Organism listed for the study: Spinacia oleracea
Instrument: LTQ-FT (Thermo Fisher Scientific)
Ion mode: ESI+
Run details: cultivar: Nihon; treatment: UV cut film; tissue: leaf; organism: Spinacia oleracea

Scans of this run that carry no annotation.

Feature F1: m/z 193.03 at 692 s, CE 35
174.90[100]; 147.11[13]; 170.22[11]

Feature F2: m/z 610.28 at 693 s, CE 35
448.16[100]; 397.21[100]; 449.22[24]; 398.21[22]; 577.19[22]; 195.14[17]; 365.22[14]; 436.13[13]; 368.12[11]; 236.17[9]; 578.30[7]; 366.22[5]; 434.24[3]; 592.26[3]

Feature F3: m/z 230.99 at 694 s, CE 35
214.24[100]; 213.15[92]; 221.68[33]; 185.33[31]; 212.16[29]; 139.11[24]; 199.00[23]; 186.85[18]; 188.41[18]; 86.06[15]; 171.42[14]; 132.31[10]; 108.17[10]; 166.04[9]

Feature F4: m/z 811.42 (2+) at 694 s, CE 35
736.56[100]; 680.00[65]; 737.39[22]; 666.09[21]; 722.62[20]; 1164.46[18]; 1165.46[14]; 680.89[13]; 788.55[12]; 1221.48[9]; 1065.39[8]; 1222.46[8]; 793.10[7]; 1066.38[7]

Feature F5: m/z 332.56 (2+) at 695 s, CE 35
123.09[100]; 541.97[87]; 523.95[57]; 232.17[6]; 136.17[4]; 428.07[3]

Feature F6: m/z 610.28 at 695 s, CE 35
448.17[100]; 397.22[98]; 398.19[24]; 577.22[24]; 449.21[21]; 195.11[18]; 436.09[14]; 365.26[13]; 368.14[9]; 236.17[9]; 578.25[9]; 366.22[5]; 592.29[3]; 224.12[3]

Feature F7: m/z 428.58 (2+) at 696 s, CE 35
136.18[100]; 348.07[50]; 385.16[18]; 384.56[11]; 299.27[4]; 137.13[4]; 329.96[4]

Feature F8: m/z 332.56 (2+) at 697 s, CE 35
123.10[100]; 542.05[93]; 523.96[60]; 314.16[8]; 232.18[5]; 136.20[5]; 428.02[3]

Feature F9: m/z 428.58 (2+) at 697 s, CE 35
136.20[100]; 385.01[82]; 348.14[47]; 383.97[15]; 410.25[9]; 330.20[8]; 298.96[7]; 381.76[7]; 411.06[7]; 338.02[4]; 250.05[4]; 231.10[3]; 304.12[3]

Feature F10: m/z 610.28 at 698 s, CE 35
448.21[100]; 397.22[99]; 398.28[27]; 449.17[23]; 577.14[23]; 195.08[17]; 365.22[13]; 368.22[13]; 436.23[10]; 236.15[9]; 578.19[9]; 366.26[6]; 174.14[4]; 591.27[3]

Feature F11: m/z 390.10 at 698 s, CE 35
198.09[100]; 371.27[55]; 372.23[15]; 181.09[9]; 308.13[7]; 152.20[6]; 260.25[5]; 283.96[5]; 287.30[3]; 149.27[3]

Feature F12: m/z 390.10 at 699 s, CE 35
198.10[100]; 371.22[56]; 372.19[12]; 181.20[7]; 152.27[7]; 259.97[6]; 381.34[5]; 308.03[5]; 134.90[3]

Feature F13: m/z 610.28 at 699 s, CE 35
448.17[100]; 397.12[98]; 449.13[26]; 577.21[24]; 398.27[23]; 195.09[17]; 436.10[13]; 365.20[12]; 368.18[11]; 236.16[8]; 578.28[8]; 366.27[5]; 224.22[3]

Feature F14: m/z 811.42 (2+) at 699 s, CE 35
736.54[100]; 680.43[40]; 679.74[38]; 666.06[22]; 1164.46[18]; 788.03[15]; 722.61[15]; 737.42[15]; 1165.49[13]; 1221.47[11]; 1065.41[8]; 1222.47[7]; 1066.44[7]; 727.67[7]

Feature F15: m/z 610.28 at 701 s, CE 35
448.16[100]; 397.21[100]; 449.26[31]; 577.23[27]; 398.22[25]; 195.10[18]; 436.06[14]; 365.21[14]; 368.28[11]; 578.32[10]; 236.18[9]; 366.20[4]; 437.19[4]; 192.22[3]

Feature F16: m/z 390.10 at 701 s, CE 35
198.07[100]; 371.25[58]; 372.23[25]; 181.05[11]; 152.24[5]; 308.02[5]; 380.82[4]; 321.89[4]; 260.33[4]

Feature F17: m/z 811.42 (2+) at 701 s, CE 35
736.95[100]; 736.25[69]; 680.44[64]; 679.73[47]; 666.06[32]; 1164.41[27]; 722.63[26]; 788.11[25]; 1165.46[19]; 1221.47[14]; 1222.44[12]; 1065.36[12]; 727.63[11]; 793.10[11]

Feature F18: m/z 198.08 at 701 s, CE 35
181.04[100]; 152.10[44]

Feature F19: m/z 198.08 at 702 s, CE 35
181.02[100]; 152.13[44]

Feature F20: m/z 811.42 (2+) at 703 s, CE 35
736.76[100]; 680.10[57]; 666.16[20]; 1165.47[18]; 680.94[16]; 722.70[15]; 788.18[14]; 1222.38[12]; 793.50[9]; 1164.49[8]; 1065.38[7]; 1066.32[6]; 788.85[6]; 1166.44[6]

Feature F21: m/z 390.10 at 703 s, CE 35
198.20[100]; 371.22[35]; 380.73[15]; 181.05[9]; 372.25[8]; 308.09[5]; 152.18[4]

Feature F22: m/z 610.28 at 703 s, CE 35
448.18[100]; 397.22[94]; 398.24[23]; 577.19[22]; 449.28[22]; 195.15[19]; 365.18[13]; 436.10[12]; 368.14[11]; 578.21[9]; 236.17[9]; 366.18[5]; 174.20[3]; 592.24[3]

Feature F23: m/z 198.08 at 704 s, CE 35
181.04[100]; 152.14[44]

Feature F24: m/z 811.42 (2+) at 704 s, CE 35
736.63[100]; 680.09[66]; 737.44[27]; 666.12[23]; 722.67[21]; 1165.45[21]; 1164.46[20]; 680.90[17]; 788.56[13]; 1066.51[10]; 787.96[9]; 1222.52[9]; 723.50[7]; 666.97[7]

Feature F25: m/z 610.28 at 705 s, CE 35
448.18[100]; 397.24[89]; 449.23[27]; 398.29[26]; 577.23[23]; 195.07[18]; 365.20[13]; 436.13[13]; 368.19[12]; 236.14[10]; 578.29[10]; 366.22[5]; 592.24[3]; 224.01[3]

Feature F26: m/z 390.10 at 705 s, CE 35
198.14[100]; 371.25[56]; 372.10[35]; 380.62[23]; 307.79[18]; 152.28[14]; 278.85[5]; 190.22[4]; 276.27[4]; 181.11[4]; 381.24[4]; 284.12[4]; 354.29[4]; 345.29[4]

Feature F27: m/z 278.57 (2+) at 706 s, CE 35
270.08[100]; 130.12[58]; 297.98[51]; 247.13[40]; 427.05[30]; 241.08[10]; 255.56[7]; 84.17[5]; 352.07[4]; 214.08[4]; 493.07[4]; 481.04[3]

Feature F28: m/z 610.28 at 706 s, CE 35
448.17[100]; 397.19[97]; 577.19[23]; 398.22[21]; 449.20[20]; 195.08[17]; 365.24[13]; 436.14[13]; 368.18[11]; 236.16[8]; 578.25[8]; 366.31[5]; 174.13[3]

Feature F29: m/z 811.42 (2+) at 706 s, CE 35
736.94[100]; 680.48[74]; 736.26[67]; 679.71[53]; 666.09[34]; 1164.50[27]; 722.61[26]; 788.04[26]; 1165.47[22]; 1221.44[14]; 1065.37[13]; 793.57[11]; 1222.48[11]; 1066.40[10]

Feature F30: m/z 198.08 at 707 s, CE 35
181.05[100]; 152.08[42]

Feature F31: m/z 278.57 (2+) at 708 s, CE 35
270.07[100]; 130.09[59]; 298.12[54]; 247.16[37]; 427.07[33]; 241.10[10]; 255.65[7]; 84.08[6]; 352.15[5]; 214.11[5]; 492.99[5]; 409.17[3]

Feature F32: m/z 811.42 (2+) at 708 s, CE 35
737.05[100]; 680.10[97]; 736.32[53]; 1164.45[25]; 666.15[23]; 1165.52[22]; 788.55[19]; 722.60[19]; 680.88[17]; 1221.47[12]; 1066.48[12]; 727.70[12]; 1222.42[12]; 1065.36[10]

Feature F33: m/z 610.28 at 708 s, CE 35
397.26[100]; 448.18[100]; 577.23[24]; 449.16[20]; 398.36[20]; 195.09[17]; 436.06[14]; 365.23[14]; 368.18[13]; 236.14[10]; 578.28[9]; 366.24[5]; 174.08[3]; 592.17[3]

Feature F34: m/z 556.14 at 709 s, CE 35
298.04[100]; 427.08[95]; 538.10[28]; 409.13[13]

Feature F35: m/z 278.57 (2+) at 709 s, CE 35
270.08[100]; 130.07[57]; 298.12[54]; 247.07[41]; 427.06[31]; 241.10[9]; 84.19[7]; 255.65[6]; 352.04[5]; 481.12[4]; 214.06[4]

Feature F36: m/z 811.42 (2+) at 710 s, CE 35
736.59[100]; 680.07[66]; 666.48[23]; 737.33[21]; 1165.45[17]; 722.54[15]; 1164.41[15]; 680.84[14]; 788.44[13]; 665.74[9]; 1221.54[8]; 1222.48[8]; 1065.38[7]; 787.72[7]

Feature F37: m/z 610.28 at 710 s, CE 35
397.22[100]; 448.14[95]; 398.23[24]; 577.23[23]; 449.23[21]; 195.07[17]; 365.20[14]; 436.08[12]; 368.16[12]; 236.15[9]; 578.21[8]; 366.24[5]; 404.19[3]

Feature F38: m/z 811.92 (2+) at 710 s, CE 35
736.67[100]; 680.17[78]; 737.44[66]; 680.94[38]; 666.48[32]; 1165.41[29]; 722.98[28]; 788.50[23]; 1166.37[14]; 1222.48[13]; 1164.37[13]; 1066.40[11]; 1223.47[9]; 728.39[9]

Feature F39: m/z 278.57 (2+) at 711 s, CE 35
270.02[100]; 130.20[65]; 298.09[55]; 247.08[44]; 427.02[33]; 241.07[10]; 255.53[6]; 84.16[5]; 481.13[4]; 214.16[4]; 492.96[4]

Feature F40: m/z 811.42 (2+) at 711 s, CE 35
736.54[100]; 680.01[65]; 737.45[31]; 1165.42[19]; 788.05[19]; 666.47[18]; 1164.44[18]; 723.02[14]; 680.97[13]; 1222.45[11]; 665.74[9]; 722.23[9]; 794.06[8]; 1221.43[8]

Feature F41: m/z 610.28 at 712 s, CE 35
448.20[100]; 397.16[95]; 398.17[24]; 577.15[24]; 449.27[22]; 195.15[18]; 365.21[14]; 436.10[13]; 368.09[11]; 236.23[9]; 578.22[9]; 366.24[4]; 224.13[3]; 592.20[3]

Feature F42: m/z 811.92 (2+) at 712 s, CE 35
736.94[100]; 680.21[43]; 680.97[24]; 1165.49[17]; 722.77[14]; 666.21[12]; 666.96[9]; 737.92[9]; 1222.51[9]; 788.31[9]; 1164.49[9]; 1166.47[9]; 789.01[8]; 1066.45[7]

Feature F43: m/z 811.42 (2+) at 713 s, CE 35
736.93[100]; 680.49[73]; 736.24[69]; 679.71[53]; 722.68[26]; 1164.42[25]; 1165.45[22]; 665.84[21]; 788.06[20]; 666.47[19]; 1222.47[15]; 1221.49[14]; 1065.38[11]; 793.43[11]

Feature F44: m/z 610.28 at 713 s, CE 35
397.19[100]; 448.20[99]; 577.22[22]; 398.32[21]; 449.21[20]; 195.22[17]; 365.17[14]; 368.18[13]; 436.11[12]; 236.28[9]; 578.29[7]; 366.25[5]; 592.24[3]; 437.20[3]

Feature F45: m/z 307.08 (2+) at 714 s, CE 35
355.05[100]; 298.59[94]; 130.10[91]; 484.08[56]; 275.56[53]; 269.68[39]; 242.65[35]; 538.20[14]; 409.15[14]; 381.05[4]; 485.21[4]; 290.09[4]; 466.09[4]; 288.96[3]

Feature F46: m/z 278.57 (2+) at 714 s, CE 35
270.06[100]; 130.18[51]; 298.15[48]; 247.09[35]; 427.04[33]; 241.14[11]; 255.60[6]; 84.19[6]; 214.08[5]; 352.19[4]; 493.02[4]; 232.24[3]; 481.06[3]

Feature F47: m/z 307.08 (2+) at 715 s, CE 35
355.11[100]; 298.59[100]; 130.07[90]; 484.15[55]; 275.56[47]; 269.62[34]; 242.70[32]; 538.05[15]; 409.17[12]; 381.04[5]; 260.63[4]; 466.10[4]

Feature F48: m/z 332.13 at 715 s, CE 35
314.16[100]; 170.16[8]; 152.07[7]; 108.21[3]

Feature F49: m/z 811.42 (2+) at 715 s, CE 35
680.04[100]; 736.99[95]; 736.32[73]; 666.11[30]; 1164.48[26]; 722.68[24]; 680.92[24]; 1165.40[20]; 788.10[20]; 1221.49[18]; 1065.38[12]; 1222.49[12]; 1066.41[10]; 793.12[9]

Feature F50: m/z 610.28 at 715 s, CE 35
448.21[100]; 397.22[95]; 398.23[25]; 449.22[23]; 577.19[23]; 195.11[16]; 365.26[14]; 368.16[12]; 236.11[11]; 436.21[10]; 578.19[8]; 366.27[4]; 224.16[3]; 174.23[3]

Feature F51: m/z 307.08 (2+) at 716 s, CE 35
130.10[100]; 355.03[93]; 298.61[92]; 484.04[59]; 275.60[50]; 269.64[39]; 242.59[31]; 409.06[16]; 538.12[11]; 381.00[7]; 356.04[4]; 179.13[3]; 260.87[3]; 276.26[3]

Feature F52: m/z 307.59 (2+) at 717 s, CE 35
130.05[100]; 355.06[89]; 298.69[80]; 484.05[60]; 275.63[42]; 269.58[28]; 242.76[27]; 409.16[15]; 538.13[14]; 356.03[12]; 270.23[8]; 485.14[6]; 381.00[6]; 131.15[6]

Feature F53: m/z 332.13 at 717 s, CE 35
314.14[100]; 170.10[9]; 152.09[9]

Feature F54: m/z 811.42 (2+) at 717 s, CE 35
737.01[100]; 680.48[87]; 736.31[82]; 679.77[45]; 666.07[36]; 1165.43[26]; 1164.44[25]; 722.62[25]; 788.53[20]; 1222.49[16]; 787.73[14]; 1221.49[13]; 1065.36[13]; 1066.42[11]

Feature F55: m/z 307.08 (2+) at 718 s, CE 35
355.08[100]; 298.55[100]; 130.08[100]; 484.06[60]; 275.60[57]; 242.70[38]; 269.59[37]; 538.15[14]; 409.08[12]; 381.01[7]; 466.08[4]; 231.15[3]; 179.16[3]

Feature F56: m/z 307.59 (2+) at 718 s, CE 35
355.10[100]; 130.11[93]; 298.50[85]; 484.03[54]; 275.65[52]; 242.71[32]; 269.65[31]; 299.25[23]; 356.10[17]; 538.02[14]; 409.12[13]; 485.09[11]; 131.13[8]; 381.09[6]

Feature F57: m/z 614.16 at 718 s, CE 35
355.08[100]; 484.02[79]; 595.08[21]; 356.11[10]; 485.12[9]; 466.06[7]; 409.09[6]; 596.19[4]

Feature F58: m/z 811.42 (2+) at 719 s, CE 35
736.55[100]; 680.07[73]; 1164.49[22]; 722.63[21]; 666.49[16]; 1165.47[15]; 737.46[15]; 680.98[12]; 665.83[12]; 788.48[10]; 1065.45[9]; 1221.51[9]; 787.71[7]; 793.10[7]

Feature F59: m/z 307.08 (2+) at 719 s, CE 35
355.09[100]; 298.53[87]; 130.17[85]; 484.03[49]; 275.62[44]; 242.77[35]; 269.58[30]; 538.15[14]; 409.12[14]; 381.08[6]; 230.98[3]; 299.21[3]

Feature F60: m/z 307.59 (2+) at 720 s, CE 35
298.64[100]; 130.12[94]; 355.01[92]; 484.03[55]; 275.69[50]; 269.71[33]; 242.67[32]; 538.08[12]; 409.02[9]; 356.04[8]; 485.10[8]; 381.02[6]; 131.18[4]; 231.06[4]

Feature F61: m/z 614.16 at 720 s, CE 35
355.09[100]; 484.03[80]; 595.12[22]; 356.12[10]; 485.04[10]; 466.05[7]; 409.12[6]; 596.10[6]; 538.05[3]

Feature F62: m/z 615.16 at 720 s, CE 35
485.04[100]; 356.05[90]; 355.10[83]; 357.04[56]; 486.07[42]; 484.04[34]; 596.07[29]; 597.07[19]; 467.13[8]; 410.08[7]; 538.97[6]; 468.21[5]; 411.14[4]; 409.11[3]

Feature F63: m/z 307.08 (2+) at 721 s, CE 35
355.11[100]; 298.57[95]; 130.14[90]; 484.00[50]; 275.62[49]; 269.54[36]; 242.68[34]; 409.09[14]; 538.14[13]; 381.02[9]; 299.22[5]; 466.24[4]; 356.09[3]; 485.04[3]

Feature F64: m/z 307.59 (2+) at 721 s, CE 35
298.63[100]; 130.06[98]; 355.09[89]; 484.11[53]; 275.56[42]; 269.72[39]; 242.68[34]; 538.16[18]; 356.14[13]; 276.19[11]; 485.18[9]; 408.99[9]; 381.04[6]; 260.89[4]

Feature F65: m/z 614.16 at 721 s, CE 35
355.16[100]; 484.04[80]; 595.10[21]; 356.08[12]; 485.04[12]; 466.10[7]; 409.07[7]; 596.12[5]

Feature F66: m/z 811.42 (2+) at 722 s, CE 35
736.95[100]; 680.49[77]; 736.19[69]; 679.73[54]; 1164.45[32]; 666.03[32]; 722.65[29]; 788.07[29]; 1165.46[23]; 1221.51[16]; 793.08[16]; 1065.40[12]; 1066.40[11]; 1222.51[11]

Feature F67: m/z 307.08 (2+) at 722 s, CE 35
355.06[100]; 130.21[95]; 298.54[88]; 275.62[58]; 484.16[44]; 242.69[37]; 269.61[28]; 409.18[11]; 538.21[11]; 299.16[7]; 381.04[6]

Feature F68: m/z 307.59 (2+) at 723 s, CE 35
298.63[100]; 130.09[99]; 355.02[96]; 275.68[53]; 484.05[52]; 269.69[34]; 242.69[33]; 538.16[16]; 356.09[13]; 409.08[12]; 280.04[10]; 485.11[9]; 244.05[9]; 131.09[8]

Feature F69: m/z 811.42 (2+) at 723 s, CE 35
680.08[100]; 736.96[98]; 736.26[61]; 666.09[34]; 1165.47[24]; 1164.46[24]; 722.98[21]; 788.09[21]; 680.85[14]; 1065.38[13]; 1221.43[12]; 722.31[12]; 1222.49[11]; 727.70[10]

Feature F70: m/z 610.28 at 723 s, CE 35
448.11[100]; 397.17[93]; 398.31[25]; 449.25[23]; 577.22[22]; 195.11[16]; 436.08[14]; 365.13[14]; 236.11[11]; 368.22[10]; 578.22[9]; 366.15[5]; 174.14[4]; 434.13[3]

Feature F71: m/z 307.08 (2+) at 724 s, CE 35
355.07[100]; 130.09[99]; 298.49[90]; 275.61[57]; 484.05[57]; 269.59[43]; 242.58[23]; 538.11[14]; 409.03[12]; 381.04[6]; 356.07[6]; 243.23[6]; 299.24[4]; 466.16[3]

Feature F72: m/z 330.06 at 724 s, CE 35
136.08[100]; 202.15[4]

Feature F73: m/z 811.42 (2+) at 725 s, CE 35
736.58[100]; 680.07[75]; 737.47[25]; 1165.45[21]; 1164.43[17]; 666.50[17]; 723.06[16]; 788.56[12]; 665.77[12]; 1222.50[11]; 680.86[9]; 1221.46[9]; 1065.40[9]; 793.20[8]

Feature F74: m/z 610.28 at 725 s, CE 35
397.27[100]; 448.23[100]; 398.29[24]; 449.21[24]; 577.20[22]; 195.13[17]; 365.23[14]; 368.20[13]; 436.21[13]; 236.14[10]; 578.30[9]; 366.34[6]; 174.24[3]; 224.16[3]

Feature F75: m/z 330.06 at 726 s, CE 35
136.11[100]; 202.09[4]

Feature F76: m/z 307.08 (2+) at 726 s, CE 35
355.02[100]; 130.04[95]; 298.54[89]; 484.13[58]; 275.64[56]; 269.52[36]; 242.67[31]; 409.08[13]; 538.11[12]; 380.97[8]

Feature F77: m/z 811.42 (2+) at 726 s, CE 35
680.07[100]; 736.96[95]; 736.25[68]; 1164.41[27]; 722.60[25]; 788.12[23]; 1165.47[22]; 666.52[21]; 680.97[19]; 665.83[17]; 793.12[13]; 1222.52[13]; 1065.41[12]; 1221.47[12]

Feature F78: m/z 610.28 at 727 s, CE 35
448.23[100]; 397.24[98]; 577.18[25]; 398.27[23]; 449.24[22]; 195.08[16]; 365.29[14]; 368.18[11]; 436.14[10]; 578.21[9]; 236.16[8]; 366.26[4]; 174.17[4]

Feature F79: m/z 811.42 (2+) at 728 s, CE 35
736.99[100]; 680.50[70]; 736.38[51]; 679.84[43]; 1165.48[31]; 666.46[30]; 788.24[21]; 1164.45[17]; 722.68[17]; 1222.48[17]; 1066.44[13]; 665.77[10]; 1166.56[9]; 1065.39[9]

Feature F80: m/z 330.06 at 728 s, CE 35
136.05[100]

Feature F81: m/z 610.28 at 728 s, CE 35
397.20[100]; 448.14[97]; 577.26[24]; 398.34[23]; 449.25[22]; 195.14[20]; 436.07[14]; 365.26[14]; 368.23[13]; 236.20[9]; 578.32[8]; 366.23[5]; 434.14[4]; 336.13[3]

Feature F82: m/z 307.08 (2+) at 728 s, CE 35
355.07[100]; 130.14[87]; 298.55[76]; 275.64[50]; 484.09[48]; 269.61[29]; 242.54[25]; 538.12[15]; 409.12[13]; 243.16[8]; 380.93[5]; 356.15[4]; 299.17[4]

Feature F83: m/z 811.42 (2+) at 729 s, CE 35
736.59[100]; 680.43[51]; 679.70[33]; 666.11[25]; 737.45[19]; 1165.50[19]; 1164.45[17]; 722.64[16]; 788.20[15]; 1221.44[11]; 1222.43[9]; 793.55[8]; 1065.38[8]; 727.73[7]

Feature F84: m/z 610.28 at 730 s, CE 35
448.15[100]; 397.20[98]; 577.24[24]; 398.25[24]; 449.17[21]; 195.12[18]; 365.22[15]; 436.16[12]; 368.16[12]; 236.15[9]; 578.27[8]; 366.23[5]; 174.27[4]; 592.20[3]

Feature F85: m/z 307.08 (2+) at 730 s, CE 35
355.00[100]; 130.13[91]; 298.57[86]; 484.13[56]; 275.53[47]; 242.70[40]; 269.66[29]; 409.02[13]; 538.19[13]; 381.13[6]; 276.26[5]; 299.23[4]; 289.13[3]

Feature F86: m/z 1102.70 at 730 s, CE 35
666.35[100]; 665.26[71]; 1044.34[44]; 1084.51[39]; 648.19[29]; 647.07[21]; 486.31[16]; 608.26[15]; 485.36[15]; 339.25[9]; 893.46[7]; 989.54[7]; 1043.55[6]; 607.26[6]

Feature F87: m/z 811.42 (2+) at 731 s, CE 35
736.86[100]; 680.34[67]; 736.22[59]; 679.72[53]; 666.05[38]; 737.47[35]; 1165.50[35]; 722.71[29]; 788.12[28]; 1164.48[27]; 680.97[21]; 1222.45[20]; 793.58[14]; 1221.51[14]

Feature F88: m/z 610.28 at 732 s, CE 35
448.19[100]; 397.20[92]; 398.22[23]; 577.20[22]; 449.21[21]; 195.16[19]; 365.20[13]; 436.20[12]; 368.19[11]; 578.19[9]; 236.17[8]; 366.21[4]; 434.16[4]; 592.27[3]

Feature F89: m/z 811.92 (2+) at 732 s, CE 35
736.76[100]; 680.24[67]; 737.42[60]; 680.94[43]; 666.55[28]; 788.55[27]; 1165.45[25]; 722.82[21]; 1222.43[14]; 1066.40[14]; 1166.37[13]; 1164.48[13]; 723.48[12]; 793.91[10]

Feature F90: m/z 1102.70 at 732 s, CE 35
665.21[100]; 666.23[91]; 1084.39[45]; 1044.36[31]; 485.24[21]; 486.29[21]; 648.20[16]; 647.22[14]; 892.27[10]; 608.22[10]; 487.27[9]; 989.39[9]; 339.19[7]; 607.27[7]

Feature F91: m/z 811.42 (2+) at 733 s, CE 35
736.58[100]; 680.12[68]; 1165.43[21]; 737.47[18]; 680.89[17]; 722.61[17]; 1164.40[17]; 666.53[17]; 788.48[14]; 1222.44[12]; 1066.48[10]; 665.78[8]; 1221.44[7]; 1065.37[7]
